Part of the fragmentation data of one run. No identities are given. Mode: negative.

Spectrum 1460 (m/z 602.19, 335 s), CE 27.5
  273.44 : 170
  283.37 : 608
  295.33 : 674
  319.70 : 262
  339.34 : 356
  409.36 : 187
  478.46 : 182
  498.48 : 238
  499.69 : 201
  503.26 : 221
  527.38 : 514
  528.23 : 272
  543.76 : 609
  558.35 : 238
  559.51 : 318
  583.65 : 401
  584.56 : 1000
  586.55 : 218

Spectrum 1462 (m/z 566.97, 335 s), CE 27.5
  295.38 : 288
  308.44 : 244
  311.07 : 165
  313.24 : 1000
  314.30 : 272
  317.20 : 177
  366.22 : 252
  442.54 : 444
  477.50 : 515
  503.63 : 227
  523.71 : 378
  524.59 : 436
  535.33 : 279
  535.96 : 155
  549.38 : 960
  550.11 : 189
  551.24 : 297
  567.28 : 268

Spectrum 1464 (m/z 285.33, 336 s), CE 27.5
  266.34 : 1000
  267.43 : 112
  285.27 : 184

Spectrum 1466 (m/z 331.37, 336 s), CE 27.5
  313.27 : 1000
  314.28 : 217
  331.24 : 47

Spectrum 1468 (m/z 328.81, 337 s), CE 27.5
  282.71 : 45
  283.47 : 65
  285.26 : 170
  309.25 : 283
  310.31 : 90
  311.30 : 1000
  313.35 : 67

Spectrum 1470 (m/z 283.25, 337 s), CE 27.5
  171.33 : 55
  265.25 : 555
  266.29 : 68
  283.27 : 1000

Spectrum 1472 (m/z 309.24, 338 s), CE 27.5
  155.21 : 45
  183.13 : 48
  191.02 : 112
  219.28 : 44
  251.18 : 69
  263.25 : 70
  265.53 : 73
  276.15 : 49
  281.40 : 60
  289.39 : 40
  291.35 : 1000
  292.53 : 179
  294.16 : 78
  309.33 : 445

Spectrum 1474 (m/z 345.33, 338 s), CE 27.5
  313.35 : 1000
  314.31 : 146

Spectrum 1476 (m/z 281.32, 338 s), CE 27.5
  248.10 : 44
  251.11 : 57
  263.07 : 1000
  264.07 : 103
  281.25 : 586

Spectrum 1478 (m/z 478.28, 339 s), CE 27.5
  281.25 : 1000

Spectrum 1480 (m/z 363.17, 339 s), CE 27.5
  271.20 : 1000
  289.18 : 585

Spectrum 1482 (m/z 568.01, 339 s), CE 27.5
  407.27 : 1000

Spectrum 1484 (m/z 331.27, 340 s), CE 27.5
  313.26 : 1000
  314.28 : 251
  331.24 : 44

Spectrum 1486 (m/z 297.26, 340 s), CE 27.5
  171.32 : 43
  183.01 : 101
  184.02 : 52
  212.08 : 77
  221.09 : 50
  252.86 : 82
  278.52 : 79
  279.24 : 1000
  280.33 : 102
  281.02 : 76
  282.43 : 84
  297.40 : 407

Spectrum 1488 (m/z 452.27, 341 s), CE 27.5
  255.25 : 1000
  256.24 : 74

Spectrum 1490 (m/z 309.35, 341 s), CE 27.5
  213.32 : 45
  263.27 : 76
  264.95 : 87
  278.20 : 56
  281.40 : 120
  291.29 : 1000
  292.38 : 265
  295.18 : 40
  309.28 : 150

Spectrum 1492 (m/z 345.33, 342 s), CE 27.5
  313.22 : 1000
  314.22 : 172

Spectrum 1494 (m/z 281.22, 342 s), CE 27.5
  125.06 : 42
  208.34 : 52
  221.96 : 74
  223.03 : 52
  225.01 : 40
  236.05 : 92
  236.88 : 134
  246.15 : 64
  248.20 : 186
  249.07 : 62
  253.02 : 93
  261.27 : 99
  262.19 : 382
  263.17 : 1000
  264.35 : 309
  281.27 : 860

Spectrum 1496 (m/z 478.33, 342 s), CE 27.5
  281.25 : 1000

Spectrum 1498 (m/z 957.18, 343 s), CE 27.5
  281.29 : 116
  478.28 : 1000

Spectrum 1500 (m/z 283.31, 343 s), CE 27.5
  82.94 : 133
  109.01 : 91
  135.06 : 149
  159.07 : 94
  161.18 : 81
  163.13 : 69
  173.93 : 766
  187.20 : 323
  189.04 : 96
  199.03 : 356
  201.19 : 68
  203.13 : 74
  237.32 : 63
  255.35 : 76
  264.55 : 133
  265.33 : 1000
  266.22 : 147
  283.41 : 272

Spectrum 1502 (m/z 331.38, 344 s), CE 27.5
  313.28 : 1000
  314.33 : 253

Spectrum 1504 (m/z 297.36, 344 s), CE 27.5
  110.91 : 48
  146.91 : 41
  183.00 : 87
  215.20 : 43
  255.17 : 58
  279.29 : 1000
  280.25 : 267
  297.30 : 482

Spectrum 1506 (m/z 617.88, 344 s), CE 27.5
  197.02 : 120
  219.35 : 175
  269.62 : 89
  333.29 : 81
  422.31 : 80
  457.17 : 370
  470.20 : 103
  542.25 : 134
  547.52 : 149
  555.45 : 776
  556.54 : 369
  557.53 : 89
  572.51 : 149
  573.99 : 232
  580.07 : 91
  598.39 : 188
  599.59 : 1000
  600.61 : 273

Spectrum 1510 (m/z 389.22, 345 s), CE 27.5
  297.16 : 1000
  315.21 : 774

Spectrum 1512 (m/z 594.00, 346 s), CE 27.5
  325.38 : 58
  326.41 : 67
  367.45 : 58
  392.42 : 42
  433.24 : 1000
  562.60 : 125
  565.12 : 46

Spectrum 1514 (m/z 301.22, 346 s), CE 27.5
  203.23 : 58
  257.29 : 1000
  283.30 : 41

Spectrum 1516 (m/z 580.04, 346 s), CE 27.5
  433.26 : 1000
  459.28 : 66
  518.33 : 56

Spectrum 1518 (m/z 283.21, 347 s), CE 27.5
  82.96 : 120
  109.14 : 71
  135.03 : 145
  155.05 : 52
  159.09 : 81
  161.12 : 82
  163.16 : 63
  174.08 : 629
  175.06 : 48
  185.02 : 57
  187.13 : 309
  189.19 : 188
  199.09 : 317
  226.89 : 49
  255.03 : 76
  263.18 : 101
  265.13 : 1000
  266.18 : 114

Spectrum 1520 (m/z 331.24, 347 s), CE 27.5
  313.23 : 1000
  314.31 : 243
  331.26 : 50

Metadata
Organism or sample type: Rattus norvegicus
MS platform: Thermo Q Exactive Orbitrap
Sample: material: brain tissue; method: negative mode, reversed phase C18-PFP; chromatography: Reversed phase; ACE Excel 2 C18-PFP (100 x 2.1mm, 2um)
Data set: Cocaine administration and withdrawal
